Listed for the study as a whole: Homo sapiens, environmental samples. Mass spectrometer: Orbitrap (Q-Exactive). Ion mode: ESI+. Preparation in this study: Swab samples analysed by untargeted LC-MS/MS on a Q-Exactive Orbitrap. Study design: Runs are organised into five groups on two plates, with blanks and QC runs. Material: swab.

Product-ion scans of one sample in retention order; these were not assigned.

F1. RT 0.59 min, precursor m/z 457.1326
Ion m/z: 457.1310, 251.1035, 166.0884, 228.1236, 120.0822, 253.1140, 291.0728
INTENSITY: 10000, 1646, 1620, 1562, 1561, 489, 359

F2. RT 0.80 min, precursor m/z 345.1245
Ion m/z: 203.0224, 221.0328, 185.0807, 345.1269, 327.1112, 185.0116, 125.0977, 211.0780, 204.0286, 143.1081, 102.0923, 215.0404, 159.0341, 153.0561, 328.1179, 86.0976, 199.0675, 215.0626, 285.0427, 309.0809, 193.0511, 217.0772, 87.0452, 123.0451, 107.0863, 200.1049, 167.0720, 163.0773
INTENSITY: 10000, 5132, 3645, 3560, 2983, 2627, 1553, 1530, 770, 746, 742, 704, 653, 625, 595, 564, 537, 471, 468, 448, 431, 431, 416, 415, 406, 398, 369, 368

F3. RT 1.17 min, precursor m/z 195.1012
Ion m/z: 195.1036, 89.0602, 135.0803, 137.0598, 107.0859, 149.0960, 151.0759, 135.0442, 95.0497, 109.0651, 179.0697, 93.0704, 99.0444, 177.0908, 151.0390, 153.0909, 123.0807, 81.0706, 133.0861, 131.0857, 136.1135, 172.9546, 105.0712, 179.1088, 178.0886, 107.0504, 125.0613, 121.0660
INTENSITY: 10000, 7510, 7183, 7183, 6279, 5928, 5625, 5317, 5229, 4910, 4443, 4309, 4214, 4204, 3716, 3093, 3081, 2874, 2778, 2703, 2532, 2429, 2415, 2383, 2382, 2345, 2343, 2208

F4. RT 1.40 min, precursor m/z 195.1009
Ion m/z: 195.1036, 135.0804, 149.0960, 151.0390, 107.0858, 177.0910, 137.0596, 89.0602, 109.0651, 95.0498, 135.0445, 93.0704, 151.0753, 183.0311, 99.0444, 174.0256, 153.0910, 131.0855, 179.0694, 105.0702, 179.1063, 91.0546, 169.1334, 139.0387, 121.1015, 79.0549, 137.0965, 107.0494
INTENSITY: 10000, 6665, 5078, 4983, 4902, 4131, 4062, 3818, 3157, 2910, 2903, 2795, 2756, 2634, 2573, 2222, 1997, 1990, 1945, 1868, 1851, 1821, 1724, 1716, 1693, 1675, 1593, 1588

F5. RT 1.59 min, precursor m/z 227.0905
Ion m/z: 167.0701, 227.0896, 178.0623, 209.0805, 125.0962, 123.0807, 109.0651, 181.0856, 139.0753, 99.0445, 95.0495, 183.0309, 109.1015, 195.0651, 166.0625, 151.0753, 151.1116, 149.0963, 168.0736, 107.0858, 165.0913, 95.0860, 125.0599, 151.0393, 81.0712, 93.0712, 105.0701, 97.0651
INTENSITY: 10000, 5835, 5566, 4648, 3025, 2406, 2295, 1951, 1920, 1750, 1719, 1704, 1686, 1681, 1593, 1471, 1354, 1214, 1135, 1071, 1068, 1033, 1028, 1008, 958, 930, 908, 884

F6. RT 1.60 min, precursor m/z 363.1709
Ion m/z: 303.1412, 167.0701, 304.1447, 347.1671, 305.1570, 181.0497, 123.0443, 193.0524, 303.1092, 303.0923, 185.0834, 120.0822, 177.0562, 153.0559, 99.0452, 168.0757, 123.0816, 333.1566, 139.0400, 257.0736, 313.1107, 182.0555, 137.0613, 306.1627, 149.0249, 95.0502
INTENSITY: 10000, 3403, 1627, 1543, 1226, 989, 688, 509, 459, 402, 336, 323, 159, 159, 155, 146, 140, 128, 127, 120, 119, 115, 109, 107, 105, 102

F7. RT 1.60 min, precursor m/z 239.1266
Ion m/z: 239.1252, 99.0445, 89.0602, 95.0496, 181.0883, 181.0497, 123.0805, 163.0776, 177.0911, 223.0993, 179.1089, 135.0822, 139.0392, 165.0933, 109.0663, 93.0703, 139.0754, 97.0653, 195.1043, 223.1367, 107.0860, 221.1203, 111.0807, 161.0983, 125.0614, 95.0861, 153.0911, 119.0859
INTENSITY: 10000, 4062, 3286, 3137, 2708, 2651, 2649, 2571, 2198, 2166, 2090, 2087, 2037, 2018, 1947, 1908, 1904, 1896, 1887, 1874, 1846, 1827, 1804, 1766, 1737, 1718, 1562, 1465

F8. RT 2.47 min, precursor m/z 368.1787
Ion m/z: 236.1391, 218.1286, 237.1424, 219.1319, 148.0505, 351.2168, 99.0443, 95.0496, 109.0651, 368.1754, 123.0806, 107.0856, 181.0490, 95.0860, 149.0961, 105.0703, 165.0904, 93.0703, 349.2005, 97.0651, 135.0802, 145.1011, 119.0858, 125.0960, 121.0646, 137.0960, 125.0600, 111.0808
INTENSITY: 10000, 4309, 1649, 652, 534, 417, 315, 274, 261, 253, 226, 218, 195, 194, 191, 178, 172, 171, 170, 169, 165, 164, 159, 157, 147, 146, 143, 140

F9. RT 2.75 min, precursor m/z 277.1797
Ion m/z: 183.1406, 107.0859, 93.0703, 105.0703, 109.1015, 109.0651, 147.1168, 83.0497, 157.1011, 81.0705, 259.1693, 95.0859, 125.0598, 145.1011, 119.0857, 135.0805, 137.0961, 97.0653, 95.0496, 133.1012, 159.1189, 149.0959, 121.0650, 131.0856, 143.1066, 125.0962, 91.0556, 201.1275
INTENSITY: 10000, 9614, 9380, 7461, 7417, 7300, 7275, 6875, 6362, 6279, 6235, 6084, 6021, 5664, 5547, 5464, 5435, 5410, 5259, 5225, 5210, 5107, 5088, 5083, 4817, 4634, 4619, 4294

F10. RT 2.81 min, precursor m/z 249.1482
Ion m/z: 249.1509, 191.1060, 145.1011, 99.0455, 107.0858, 173.0959, 81.0704, 189.1273, 95.0495, 245.0695, 135.0805, 131.0855, 123.0805, 109.0651, 163.1138, 93.0704, 95.0859, 231.1374, 105.0702, 133.1012, 149.0962, 187.1116, 147.1168, 119.0857, 119.0526, 121.0648, 125.0962, 215.1068
INTENSITY: 10000, 3879, 3809, 3418, 3391, 3267, 3237, 3103, 2981, 2974, 2837, 2815, 2773, 2751, 2661, 2659, 2656, 2642, 2622, 2439, 2416, 2385, 2249, 2140, 2109, 1877, 1873, 1814

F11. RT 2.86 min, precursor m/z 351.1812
Ion m/z: 351.1834, 99.0444, 107.0858, 149.0960, 109.0650, 293.1773, 93.0703, 335.2219, 81.0705, 207.1411, 125.0977, 95.0496, 123.0806, 333.1767, 105.0702, 119.0872, 147.1167, 121.0649, 107.0495, 153.0911, 133.1012, 85.0653, 145.1011, 135.0806, 83.0497, 131.0854, 95.0859, 137.0978
INTENSITY: 10000, 1592, 1416, 1332, 1316, 1235, 1205, 1179, 1092, 1060, 1053, 1051, 1042, 884, 875, 872, 839, 816, 806, 792, 782, 770, 764, 759, 746, 713, 712, 706

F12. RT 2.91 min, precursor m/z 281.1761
Ion m/z: 107.0495, 99.0445, 95.0496, 95.0860, 181.0496, 107.0859, 281.1775, 123.0808, 93.0704, 263.1685, 109.0651, 97.0652, 119.0858, 81.0706, 133.1012, 133.0650, 127.1120, 109.1015, 161.0963, 111.0808, 125.0598, 147.0806, 135.0806, 123.0439, 149.0960, 125.0962, 137.0963, 121.0650
INTENSITY: 10000, 7607, 7593, 6821, 6167, 6011, 5698, 5332, 5259, 5220, 5137, 5103, 5049, 4990, 4883, 4731, 4724, 4666, 4587, 4436, 4426, 4250, 4224, 4089, 4087, 3911, 3877, 3872

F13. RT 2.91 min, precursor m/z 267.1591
Ion m/z: 249.1156, 99.0445, 89.0602, 267.1618, 123.0806, 209.1171, 107.0859, 249.1520, 93.0704, 109.0650, 149.0962, 125.0599, 119.0858, 97.0652, 251.1853, 95.0860, 145.1013, 191.1071, 204.1048, 121.1014, 231.1376, 233.1536, 81.0704, 163.1120, 109.1015, 147.1168, 258.1025, 111.0806
INTENSITY: 10000, 7441, 7017, 6543, 6011, 5884, 4810, 4810, 4558, 4524, 4517, 4512, 4409, 4241, 4094, 4087, 4087, 4014, 3899, 3855, 3818, 3799, 3782, 3608, 3545, 3511, 3481, 3469

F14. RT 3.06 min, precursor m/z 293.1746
Ion m/z: 107.0858, 293.1784, 91.0547, 93.0704, 95.0860, 99.0445, 123.0806, 125.0962, 135.0804, 125.0598, 109.1015, 109.0651, 81.0704, 149.0960, 105.0702, 119.0857, 275.1682, 167.1430, 121.1013, 147.1167, 95.0495, 145.1012, 149.1324, 127.1118, 163.1116, 209.1168, 133.1011, 257.1542
INTENSITY: 10000, 8647, 7899, 7536, 7156, 7047, 6678, 6367, 6367, 5875, 5794, 5717, 5691, 5630, 5518, 5443, 5227, 5219, 4752, 4718, 4312, 4277, 4125, 4050, 3898, 3880, 3846, 3797

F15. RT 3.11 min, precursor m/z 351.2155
Ion m/z: 351.2201, 99.0445, 109.0651, 123.0805, 107.0859, 125.0963, 95.0860, 133.1011, 135.0803, 149.0960, 93.0703, 105.0703, 95.0496, 235.0936, 145.1011, 97.0650, 111.0809, 121.0650, 119.0856, 165.0929, 153.0909, 147.1186, 131.0869, 109.1025, 81.0712, 127.0770, 335.1911, 83.0504
INTENSITY: 10000, 1509, 1471, 1103, 972, 874, 843, 831, 812, 782, 767, 756, 756, 754, 731, 718, 714, 705, 693, 652, 637, 593, 590, 587, 577, 576, 575, 574

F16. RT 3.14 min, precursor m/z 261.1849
Ion m/z: 105.0703, 109.1016, 81.0705, 95.0860, 107.0858, 135.0805, 159.1169, 93.0704, 149.0963, 147.1168, 157.1033, 133.1013, 119.0858, 111.0808, 95.0497, 145.1011, 109.0653, 183.1195, 201.1273, 175.1143, 131.0856, 161.0960, 243.1751, 143.0857, 123.0808, 121.0651, 79.0549, 85.0291
INTENSITY: 10000, 8464, 8086, 7384, 7100, 6332, 6314, 6306, 6077, 5848, 5819, 5622, 5382, 5349, 5113, 4960, 4844, 4796, 4603, 4491, 4287, 4232, 4130, 4057, 3490, 3444, 3246, 3180

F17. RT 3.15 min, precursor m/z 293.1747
Ion m/z: 101.0601, 107.0859, 95.0859, 125.0962, 99.0444, 119.0856, 93.0704, 149.0960, 191.1067, 109.0651, 293.1783, 105.0702, 81.0704, 275.1681, 123.0805, 131.0855, 257.1533, 209.1168, 125.0597, 135.0803, 173.0959, 145.1011, 133.1011, 95.0495, 127.1118, 109.1014, 121.1013, 153.0910
INTENSITY: 10000, 8447, 6826, 6313, 6025, 5938, 5894, 5723, 5674, 5669, 5493, 5410, 5386, 5352, 5186, 5059, 5054, 4819, 4631, 4546, 4338, 4290, 4204, 4124, 4038, 4021, 3640, 3625

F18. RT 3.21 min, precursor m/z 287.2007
Ion m/z: 287.2046, 135.0804, 184.1721, 107.0859, 81.0704, 145.1013, 171.1168, 149.0964, 119.0858, 133.1011, 83.0497, 95.0496, 95.0859, 109.1014, 143.0854, 105.0702, 269.1940, 203.1431, 93.0703, 147.1169, 147.0823, 159.1168, 229.1587, 161.0961, 131.0856, 128.0706, 157.1012, 185.1351
INTENSITY: 10000, 9185, 8916, 8823, 8291, 7686, 7329, 6743, 6738, 6611, 6572, 6489, 6450, 6328, 6216, 5981, 5654, 5508, 5488, 5439, 5122, 5112, 4990, 4797, 4683, 4644, 4458, 4373

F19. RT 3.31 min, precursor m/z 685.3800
Ion m/z: 685.3792
INTENSITY: 10000

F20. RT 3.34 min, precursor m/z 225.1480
Ion m/z: 225.1516, 155.1065, 85.0653, 207.1380, 123.0806, 107.0858, 149.0962, 99.0446, 109.1015, 121.1014, 109.0650, 151.1117, 81.0704, 93.0703, 95.0860, 209.1533, 125.0961, 133.1012, 95.0496, 167.1066, 137.0977, 99.0810, 119.0855, 97.0652, 105.0702, 180.1384, 147.1167, 135.0805
INTENSITY: 10000, 9756, 8394, 8276, 7383, 6396, 6016, 5728, 5171, 4683, 4282, 3992, 3940, 3765, 3730, 3477, 3440, 3208, 2747, 2708, 2664, 2654, 2607, 2595, 2520, 2389, 2202, 2076

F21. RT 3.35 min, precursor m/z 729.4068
Ion m/z: 729.4055
INTENSITY: 10000

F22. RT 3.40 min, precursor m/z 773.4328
Ion m/z: 773.4318, 81.0347
INTENSITY: 10000, 53

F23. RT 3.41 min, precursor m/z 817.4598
Ion m/z: 817.4580, 81.0348
INTENSITY: 10000, 68

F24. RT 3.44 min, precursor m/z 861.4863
Ion m/z: 861.4841, 81.0348, 105.0708, 79.0552
INTENSITY: 10000, 108, 69, 61

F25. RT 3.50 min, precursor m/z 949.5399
Ion m/z: 949.5364, 81.0346, 95.0501, 79.0554, 95.0870, 81.0713, 83.0503, 91.0554, 167.0719, 185.0982, 295.9839, 107.0865, 131.0876, 173.1344, 268.8443, 133.0653, 711.4084, 338.6803, 145.0945
INTENSITY: 10000, 154, 118, 113, 113, 112, 109, 102, 97, 80, 78, 76, 73, 72, 71, 70, 70, 70, 66

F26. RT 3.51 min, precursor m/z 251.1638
Ion m/z: 251.1624, 99.0445, 93.0704, 133.1012, 123.0806, 107.0858, 145.1011, 85.0654, 175.1118, 109.0650, 105.0703, 81.0705, 233.1534, 173.0964, 109.1015, 187.1117, 95.0859, 125.0963, 151.1116, 147.1167, 131.0857, 215.1072, 119.0857, 233.1174, 135.0804, 95.0497, 149.0962, 157.1015
INTENSITY: 10000, 3660, 3572, 3345, 2424, 2405, 2389, 2294, 2194, 2173, 2146, 2078, 2040, 2037, 2001, 1953, 1858, 1807, 1803, 1769, 1755, 1564, 1537, 1403, 1390, 1294, 1262, 1256

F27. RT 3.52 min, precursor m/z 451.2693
Ion m/z: 451.2691, 107.0857, 125.0961, 93.0704, 149.0962, 81.0704, 433.2620, 95.0860, 133.1016, 119.0871, 95.0496, 99.0445, 335.1838, 145.1016, 109.1015, 109.0651, 83.0497, 147.1172, 123.0805, 105.0713, 131.0872, 159.1170, 241.2037, 157.1032, 393.2284, 97.0653, 163.1120, 121.1015
INTENSITY: 10000, 1026, 871, 826, 790, 712, 698, 696, 688, 678, 670, 626, 596, 594, 591, 583, 576, 574, 563, 552, 549, 519, 508, 489, 463, 461, 455, 439

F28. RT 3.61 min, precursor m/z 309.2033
Ion m/z: 99.0444, 123.0806, 107.0859, 93.0703, 125.0961, 109.0651, 163.1117, 121.1014, 291.2001, 95.0860, 105.0702, 205.1221, 83.0496, 81.0704, 127.1117, 109.1014, 133.1012, 153.0911, 119.0857, 137.0595, 145.1010, 127.0755, 135.0804, 125.0599, 107.0494, 95.0496, 162.0674, 111.0806
INTENSITY: 10000, 7759, 7383, 6504, 6304, 6143, 5796, 5791, 5757, 5718, 5425, 5239, 5229, 5112, 4788, 4780, 4778, 4736, 4641, 4260, 4246, 4143, 4062, 4060, 3989, 3857, 3850, 3784

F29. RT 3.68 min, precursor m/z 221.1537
Ion m/z: 205.1223, 109.0651, 119.0856, 105.0714, 81.0704, 107.0858, 83.0497, 221.1570, 145.1012, 133.1011, 95.0497, 135.0805, 163.1117, 161.0983, 93.0703, 95.0860, 159.1167, 203.1461, 165.0911, 99.0445, 123.0807, 147.0803, 91.0557, 137.0961, 143.0857, 175.1481, 79.0548, 121.0650
INTENSITY: 10000, 8535, 7817, 7129, 6885, 6343, 6133, 5991, 5693, 5625, 5366, 5278, 5181, 4998, 4922, 4841, 4644, 4368, 4141, 4065, 3914, 3857, 3855, 3818, 3777, 3604, 3389, 3379

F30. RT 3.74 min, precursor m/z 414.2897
Ion m/z: 414.2902, 99.0445, 125.0962, 351.2171, 107.0858, 95.0860, 93.0714, 312.2521, 81.0704, 153.0930, 119.0872, 123.0821, 95.0495, 109.0650, 209.1203, 109.1028, 133.1013, 111.0820, 297.1751, 149.0961, 121.1013, 97.0653, 105.0714, 167.1090, 85.0654, 83.0506, 137.0962, 147.1174
INTENSITY: 10000, 9734, 9242, 8750, 8627, 7448, 7021, 6749, 6697, 6312, 6176, 6172, 6153, 5596, 5278, 5130, 4728, 4569, 4356, 4343, 4080, 3844, 3701, 3692, 3682, 3620, 3497, 3494

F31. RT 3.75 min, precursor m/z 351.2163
Ion m/z: 351.2137, 99.0444, 125.0977, 93.0703, 109.0650, 107.0858, 95.0859, 101.0601, 81.0705, 209.1200, 147.1168, 333.2115, 133.1029, 149.0960, 135.0806, 123.0806, 105.0700, 119.0871, 95.0505, 145.1012, 131.0872, 109.1014, 315.2007, 167.1066, 111.0808, 189.1275, 317.1749, 121.1012
INTENSITY: 10000, 3188, 2476, 2361, 2338, 2318, 2144, 2126, 2039, 2003, 1993, 1952, 1902, 1874, 1855, 1805, 1705, 1697, 1602, 1587, 1556, 1548, 1526, 1512, 1458, 1366, 1365, 1351

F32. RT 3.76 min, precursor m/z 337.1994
Ion m/z: 337.1981, 107.0859, 109.0650, 95.0858, 95.0495, 81.0704, 99.0444, 93.0704, 125.0962, 123.0806, 119.0857, 133.1028, 135.0821, 149.0958, 109.1015, 105.0702, 121.1015, 319.1681, 83.0496, 167.1069, 97.0653, 153.0916, 275.1685, 111.0807, 159.1171, 137.0976, 147.1185, 151.0773
INTENSITY: 10000, 1065, 908, 842, 819, 815, 813, 792, 784, 779, 758, 733, 716, 682, 674, 627, 576, 572, 552, 543, 532, 512, 487, 486, 470, 455, 452, 450

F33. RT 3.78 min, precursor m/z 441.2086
Ion m/z: 149.0961, 107.0858, 99.0444, 93.0704, 119.0856, 125.0977, 123.0805, 95.0496, 81.0705, 109.0651, 145.1013, 105.0701, 135.0805, 109.1014, 161.0959, 95.0860, 133.1012, 211.0940, 83.0498, 131.0871, 197.0812, 111.0806, 121.0649, 267.1245, 97.0652, 147.0803, 127.0755, 163.1116
INTENSITY: 10000, 9777, 9346, 9212, 8657, 8558, 8429, 8152, 8142, 8102, 7750, 7527, 6943, 6670, 6645, 6546, 5981, 5872, 5659, 5600, 5515, 5416, 5416, 5347, 5228, 5084, 4931, 4722

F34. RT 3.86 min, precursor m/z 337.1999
Ion m/z: 337.1982, 95.0860, 275.1635, 107.0858, 81.0705, 123.0808, 93.0703, 135.0803, 99.0445, 149.0960, 109.1016, 109.0651, 119.0857, 125.0962, 133.1011, 83.0497, 95.0496, 97.0652, 159.1167, 121.1013, 105.0703, 121.0651, 145.1012, 165.0909, 137.0962, 319.1960, 111.0808, 153.0909
INTENSITY: 10000, 1398, 1279, 1238, 1021, 1016, 997, 975, 965, 920, 911, 909, 876, 876, 851, 781, 750, 729, 714, 707, 693, 687, 679, 655, 649, 638, 623, 622

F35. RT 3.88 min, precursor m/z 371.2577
Ion m/z: 95.0859, 107.0858, 81.0704, 93.0703, 109.1015, 119.0857, 95.0496, 139.0753, 109.0651, 149.0961, 145.1011, 133.1012, 371.2631, 135.0804, 83.0497, 125.0962, 159.1168, 105.0702, 147.1169, 111.0819, 131.0855, 121.1013, 97.0652, 123.0821, 121.0663, 157.1032, 137.0961, 135.1185
INTENSITY: 10000, 7837, 7803, 7734, 7559, 6587, 6523, 6523, 5952, 5894, 5605, 5493, 5259, 5234, 5156, 4875, 4836, 4788, 4678, 4441, 4348, 4299, 4021, 3979, 3684, 3550, 3154, 3145

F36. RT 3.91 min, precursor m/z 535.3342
Ion m/z: 535.3281, 213.1112, 107.0859, 125.0960, 137.0597, 109.0651, 93.0704, 99.0444, 227.1299, 185.0826, 95.0496, 133.1012, 97.0651, 149.0958, 105.0700, 81.0704, 147.1171, 83.0497, 119.0858, 373.1870, 135.0803, 95.0857, 123.0805, 355.1731, 111.0442, 109.1016, 145.1011, 83.0860
INTENSITY: 10000, 1796, 1592, 1509, 1213, 1175, 1055, 1045, 1034, 1019, 1018, 1017, 986, 954, 947, 939, 929, 916, 901, 876, 870, 850, 822, 748, 746, 742, 723, 710

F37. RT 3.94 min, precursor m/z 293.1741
Ion m/z: 293.1778, 107.0858, 95.0860, 81.0704, 99.0455, 123.0805, 93.0703, 109.1014, 121.1028, 119.0857, 133.1029, 125.0613, 95.0506, 149.0980, 109.0650, 125.0963, 275.1683, 147.1166, 105.0702, 127.1120, 131.0855, 275.2047, 137.0960, 145.1030, 135.0805, 121.0649, 99.0808, 151.1116
INTENSITY: 10000, 6748, 5591, 5337, 4946, 4675, 4612, 4595, 4507, 4495, 4285, 4275, 4231, 4172, 4114, 4084, 3997, 3979, 3799, 3604, 3601, 3508, 3430, 3394, 3347, 3008, 2942, 2888

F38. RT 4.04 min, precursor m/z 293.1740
Ion m/z: 107.0858, 93.0703, 105.0702, 81.0704, 95.0860, 99.0455, 149.0960, 123.0806, 233.1333, 121.1014, 109.1015, 109.0651, 119.0857, 151.1117, 147.1167, 133.1011, 91.0546, 95.0506, 125.0962, 277.2208, 135.1167, 111.0807, 145.1031, 127.1134, 137.0962, 99.0809, 117.0701, 135.0805
INTENSITY: 10000, 9561, 9521, 9268, 9209, 8057, 7891, 7715, 7393, 7227, 7183, 7017, 6846, 6758, 6582, 6479, 6172, 6113, 6025, 5859, 5430, 5371, 5273, 5229, 5161, 5117, 5093, 5068

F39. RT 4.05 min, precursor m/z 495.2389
Ion m/z: 495.2408, 107.0859, 125.0962, 99.0444, 93.0703, 95.0859, 95.0497, 109.0650, 123.0806, 135.0805, 149.0978, 133.1013, 81.0704, 119.0856, 165.0913, 145.1011, 105.0704, 109.1017, 143.1068, 147.1168, 83.0496, 163.1119, 161.0979, 131.0858, 85.0654, 121.1013, 157.1010, 97.0661
INTENSITY: 10000, 488, 474, 449, 392, 355, 341, 325, 320, 316, 314, 297, 275, 274, 260, 259, 248, 235, 228, 228, 220, 209, 207, 202, 196, 195, 189, 184

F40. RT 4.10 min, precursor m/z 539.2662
Ion m/z: 539.2666, 107.0858, 177.0547, 125.0962, 95.0495, 95.0860, 123.0807, 109.0652, 105.0702, 149.0963, 109.1014, 133.1015, 93.0702, 147.1167, 119.0856, 143.1068, 81.0705, 137.0597, 121.1012, 145.1011, 99.0444, 135.0806, 83.0496, 97.0653, 131.0871, 111.0809, 153.0912, 137.0962
INTENSITY: 10000, 891, 836, 750, 668, 627, 605, 604, 591, 589, 588, 581, 578, 567, 538, 537, 532, 508, 469, 469, 464, 461, 450, 404, 393, 389, 379, 339

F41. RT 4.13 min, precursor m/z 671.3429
Ion m/z: 671.3458, 107.0856, 89.0603, 95.0869, 133.0858, 125.0976, 123.0818, 93.0711, 81.0711, 149.0976, 99.0452, 97.0662, 95.0502, 83.0503, 121.0660, 105.0714, 109.0661, 145.1026, 133.1025, 109.1022, 163.1138, 227.1295, 135.0819, 137.0606, 121.1018, 79.0551, 159.1176, 153.0918
INTENSITY: 10000, 188, 170, 165, 159, 155, 143, 137, 126, 117, 115, 114, 112, 108, 102, 102, 101, 98, 96, 94, 93, 91, 88, 87, 85, 84, 76, 71

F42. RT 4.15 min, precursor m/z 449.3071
Ion m/z: 107.0859, 149.0961, 119.0858, 95.0860, 93.0704, 83.0497, 145.1012, 147.1168, 105.0702, 81.0705, 109.0651, 123.0806, 109.1015, 133.1013, 449.3075, 135.0805, 131.0857, 95.0495, 125.0963, 121.1014, 163.1117, 157.1012, 159.1187, 143.0870, 161.0961, 173.1325, 139.0754, 91.0547
INTENSITY: 10000, 9141, 7617, 7554, 7534, 6943, 6641, 6353, 6294, 6284, 6079, 5952, 5654, 5645, 5430, 5220, 5073, 5054, 4910, 4680, 4590, 4465, 4363, 4136, 4070, 4062, 4055, 3977

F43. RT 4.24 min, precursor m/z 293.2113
Ion m/z: 275.2046, 93.0703, 95.0859, 107.0859, 151.1117, 81.0705, 119.0857, 121.1012, 109.1014, 149.0961, 95.0496, 133.1012, 105.0702, 277.2203, 123.0806, 147.1168, 277.1841, 145.1013, 99.0809, 109.0651, 125.0962, 127.1117, 165.1273, 79.0548, 259.1733, 137.0961, 159.1169, 131.0855
INTENSITY: 10000, 9932, 9258, 8657, 7197, 7017, 6743, 6719, 6587, 6465, 6372, 6025, 5835, 5625, 5586, 5508, 5347, 5195, 4893, 4856, 4719, 4673, 4561, 4519, 4360, 4331, 4321, 4290

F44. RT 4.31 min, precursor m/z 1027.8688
Ion m/z: 240.2319, 343.2951, 241.2352, 344.2984
INTENSITY: 10000, 2247, 1514, 462

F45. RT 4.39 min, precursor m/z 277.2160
Ion m/z: 277.2201, 95.0860, 93.0703, 81.0705, 107.0858, 121.1013, 135.1169, 149.1324, 111.0807, 131.0492, 105.0702, 109.1015, 125.0962, 119.0857, 91.0546, 132.0571, 133.1012, 109.0651, 147.1167, 131.0855, 149.0233, 79.0548, 233.1355, 117.0702, 145.1012, 99.0445, 107.0495, 123.0806
INTENSITY: 10000, 8032, 7160, 7067, 6347, 6149, 6067, 5271, 5185, 5175, 5073, 5069, 4485, 4211, 3956, 3943, 3765, 3709, 3633, 3415, 3040, 2855, 2673, 2657, 2588, 2545, 2512, 2360

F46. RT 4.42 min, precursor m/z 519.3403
Ion m/z: 519.3359, 107.0859, 125.0962, 81.0704, 93.0704, 95.0860, 149.0961, 133.1010, 95.0497, 119.0858, 123.0806, 109.1015, 105.0702, 145.1012, 109.0652, 97.0651, 135.0806, 83.0497, 147.1186, 99.0444, 161.0960, 89.0603, 131.0854, 121.1013, 111.0819, 157.1011, 137.0961, 163.1115
INTENSITY: 10000, 2781, 2502, 2301, 2106, 2008, 1975, 1917, 1818, 1803, 1786, 1766, 1702, 1689, 1683, 1646, 1630, 1517, 1511, 1490, 1432, 1236, 1216, 1213, 1163, 1151, 1049, 1041

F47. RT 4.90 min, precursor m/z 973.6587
Ion m/z: 268.2632, 269.2665, 371.3264, 372.3298
INTENSITY: 10000, 1915, 1161, 281

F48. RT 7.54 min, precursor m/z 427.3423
Ion m/z: 427.3414, 324.3262, 90.9779, 85.0296, 142.9396, 325.3333, 85.0250
INTENSITY: 10000, 635, 496, 460, 166, 115, 76

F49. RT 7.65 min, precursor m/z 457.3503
Ion m/z: 457.3503, 255.0617, 89.0610, 327.2336, 90.9779, 353.0155, 184.8913, 443.0687, 249.0513, 236.0919, 116.9519, 344.7502, 331.7130, 113.1401, 124.9491, 80.9493
INTENSITY: 10000, 1043, 316, 264, 257, 211, 199, 188, 186, 178, 177, 176, 173, 158, 152, 151

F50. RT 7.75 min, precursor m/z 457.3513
Ion m/z: 457.3497, 184.8887, 252.8760, 186.9646, 320.8628, 185.8886, 255.0579, 253.8772, 90.9779, 336.2937
INTENSITY: 10000, 1172, 611, 255, 191, 159, 125, 110, 92, 71

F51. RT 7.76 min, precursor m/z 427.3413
Ion m/z: 427.3397, 142.9385, 324.3264, 164.9202, 222.9252, 325.3292, 386.1809, 290.9176, 347.2574, 89.0608, 387.1828
INTENSITY: 10000, 1310, 813, 342, 327, 280, 240, 150, 145, 104, 60

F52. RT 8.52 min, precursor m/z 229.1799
Ion m/z: 192.9137, 84.9603, 229.1803, 210.9244, 200.9190, 95.0869, 151.0409, 174.9024, 81.0712, 85.1025, 218.9325, 102.9709, 220.9066, 210.9041, 190.9363, 105.0345, 109.1021, 107.0866, 152.0441, 155.1438, 164.9163, 174.8893, 164.9855, 220.8858, 133.1022, 173.1552, 190.9192, 81.0669
INTENSITY: 10000, 8674, 7860, 6978, 5381, 3702, 3483, 3463, 3281, 3198, 3186, 1890, 1830, 1239, 1001, 935, 775, 758, 711, 679, 665, 656, 639, 603, 587, 577, 535, 528

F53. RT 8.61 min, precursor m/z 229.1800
Ion m/z: 84.9603, 192.9105, 210.9212, 229.1801, 200.9184, 151.0389, 174.8998, 218.9322, 95.0869, 81.0712, 102.9714, 105.0349, 85.1024, 220.9075, 164.9852, 190.9357, 174.8882, 155.1442, 76.0768, 113.9652
INTENSITY: 10000, 7720, 6411, 5791, 5137, 4941, 3997, 3164, 2839, 2450, 1989, 1952, 1233, 1096, 875, 870, 736, 728, 554, 507

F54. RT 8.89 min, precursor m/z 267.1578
Ion m/z: 244.8858, 216.8906, 267.1561, 234.9043, 245.8897, 209.1195, 109.0664, 249.1501, 99.0452, 243.8920, 234.8821, 220.9084, 95.0865, 235.9049, 136.0629, 149.0978, 188.8982, 121.1014, 81.0708, 84.9606, 89.0606, 93.0708, 123.0815, 85.0659
INTENSITY: 10000, 6543, 5093, 3215, 1105, 1042, 992, 962, 906, 730, 707, 698, 692, 692, 688, 632, 629, 593, 579, 564, 547, 540, 507, 459
